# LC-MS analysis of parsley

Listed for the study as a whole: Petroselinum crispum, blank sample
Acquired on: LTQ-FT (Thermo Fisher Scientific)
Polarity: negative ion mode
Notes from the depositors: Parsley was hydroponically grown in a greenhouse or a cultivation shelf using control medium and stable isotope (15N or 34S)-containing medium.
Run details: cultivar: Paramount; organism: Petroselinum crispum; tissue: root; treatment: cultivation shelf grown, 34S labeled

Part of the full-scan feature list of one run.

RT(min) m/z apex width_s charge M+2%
46.96 749.0660 2.7e4 21 1 -
46.96 129.8305 2.2e4 12 - -
46.96 1067.3265 2.2e4 10 1 -
46.96 1299.2039 1.9e4 17 - -
46.96 552.7480 1.5e4 23 - -
47.00 545.1306 6.6e4 17 1 -
47.00 1083.3228 3.4e4 11 1 -
47.00 1245.8038 2.9e4 11 - -
47.00 1256.2935 1.9e4 13 2 -
47.00 920.2230 1.8e4 13 2 -
47.00 1191.2598 1.6e4 9 - -
47.00 502.5070 1.3e4 15 - -
47.04 573.1830 4.0e4 21 1 -
47.04 605.1381 2.7e4 17 - -
47.04 931.2158 2.6e4 19 2 -
47.04 690.9525 2.1e4 30 - -
47.04 649.1700 1.5e4 19 - -
47.04 549.2196 1.4e4 9 - -
47.04 368.5130 1.3e4 25 - -
47.04 1297.3327 1.3e4 13 1 -
47.08 647.1825 5.7e4 17 1 20
47.08 1099.2234 5.1e4 15 1 29
47.08 1105.3066 2.0e4 17 1 -
47.08 1005.2165 1.3e4 13 - -
47.12 1107.2857 5.7e4 15 1 -
47.12 1221.3703 1.8e4 15 1 -
47.12 999.2995 1.4e4 15 1 -
47.15 701.2084 2.7e4 16 1 -
47.15 509.0775 2.0e4 32 - -
47.15 457.1353 1.2e4 14 - -
47.18 801.2618 3.8e4 14 1 -
47.18 459.1510 3.6e4 14 1 -
47.18 413.1453 2.5e4 16 - -
47.18 571.2191 1.9e4 22 1 -
47.18 789.2620 1.5e4 14 - -
47.21 981.3050 4.1e4 14 1 18
47.21 531.0253 2.9e4 26 1 -
47.21 555.2083 1.9e4 11 - -
47.21 759.2506 1.7e4 13 1 -
47.21 733.2344 1.5e4 22 - -
